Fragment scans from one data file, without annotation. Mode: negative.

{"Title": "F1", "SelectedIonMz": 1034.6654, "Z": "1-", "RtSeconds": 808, "peak_list": [[96.9693, 792], [104.0420, 609], [194.9474, 999], [394.3058, 811], [448.2354, 824], [468.4335, 707], [542.1568, 796]]}

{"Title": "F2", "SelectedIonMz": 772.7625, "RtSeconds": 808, "peak_list": [[96.9697, 475], [176.9359, 148], [194.9472, 282], [216.9285, 147], [424.7953, 539], [442.8080, 868], [460.8180, 999], [478.8275, 577], [522.7723, 143], [576.8072, 171]]}

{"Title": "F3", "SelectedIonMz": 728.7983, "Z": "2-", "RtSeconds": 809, "peak_list": [[113.6824, 109], [194.9469, 212], [318.8770, 331], [336.8887, 999], [434.8619, 414], [478.8269, 146], [576.8094, 128], [716.2700, 125], [972.0034, 134], [1203.0677, 133]]}

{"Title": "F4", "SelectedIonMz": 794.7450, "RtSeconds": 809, "peak_list": [[96.9696, 906], [198.9181, 245], [442.8076, 251], [464.7871, 452], [526.7447, 999], [544.7551, 903], [552.9005, 234], [562.7714, 445], [580.7813, 425], [598.7877, 355]]}

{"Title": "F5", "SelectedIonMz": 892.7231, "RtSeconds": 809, "peak_list": [[96.9695, 272], [391.1248, 153], [483.0183, 180], [526.7390, 196], [544.7538, 729], [562.7657, 593], [580.7774, 254], [598.7852, 999], [702.9753, 161], [714.8160, 176]]}

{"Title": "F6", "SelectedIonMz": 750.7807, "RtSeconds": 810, "peak_list": [[96.9695, 589], [176.9363, 211], [194.9462, 334], [216.9280, 270], [318.8764, 137], [336.8867, 86], [402.8144, 232], [420.8270, 481], [438.8357, 602], [456.8469, 999]]}

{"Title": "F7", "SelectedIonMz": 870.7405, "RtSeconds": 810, "peak_list": [[96.9693, 659], [176.9367, 780], [194.9470, 731], [242.9276, 198], [442.8074, 999], [460.8187, 928], [478.8281, 386], [558.7964, 232], [576.8074, 639], [640.9485, 204]]}

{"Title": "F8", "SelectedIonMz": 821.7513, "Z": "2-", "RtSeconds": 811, "peak_list": [[176.9360, 407], [194.9467, 999], [216.9293, 243], [644.7183, 232], [860.6947, 839], [912.8793, 270], [958.6702, 319], [1265.8820, 338], [1314.3685, 301], [1508.3650, 287]]}

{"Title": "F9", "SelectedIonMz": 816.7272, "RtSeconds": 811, "peak_list": [[96.9696, 999], [328.8581, 294], [502.3388, 274], [548.7244, 308], [584.7532, 474], [602.7584, 380]]}

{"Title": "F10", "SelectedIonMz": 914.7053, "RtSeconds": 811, "peak_list": [[96.9698, 999], [118.8393, 610], [160.1247, 695], [194.9463, 819], [310.7887, 752], [535.8461, 693], [584.7368, 830], [620.7644, 821], [664.7129, 923], [711.1075, 655]]}

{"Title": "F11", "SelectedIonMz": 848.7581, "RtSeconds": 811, "peak_list": [[96.9697, 791], [110.9973, 154], [162.9255, 157], [190.9488, 161], [194.9467, 619], [420.8249, 275], [438.8364, 271], [439.9302, 159], [456.8443, 999], [535.9162, 206]]}

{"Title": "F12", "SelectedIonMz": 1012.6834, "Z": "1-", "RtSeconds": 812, "peak_list": [[78.9587, 999], [81.0204, 538], [96.9690, 849], [177.9816, 665], [347.8700, 648], [351.9799, 648], [373.8917, 752], [501.2101, 653], [815.0464, 645]]}

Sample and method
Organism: Homo sapiens
Acquired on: Thermo Q Exactive Orbitrap
Preparation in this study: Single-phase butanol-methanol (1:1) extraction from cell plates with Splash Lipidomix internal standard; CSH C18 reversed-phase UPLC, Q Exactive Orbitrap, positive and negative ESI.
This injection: strain: LNCaP AI; material: LNCaP AI cells; extract: butanol-methanol (1:1); method: negative polarity, reversed-phase C18; chromatography: Reversed phase; Acquity CSH C18 (100 x 2.1mm, 1.7um)
Project: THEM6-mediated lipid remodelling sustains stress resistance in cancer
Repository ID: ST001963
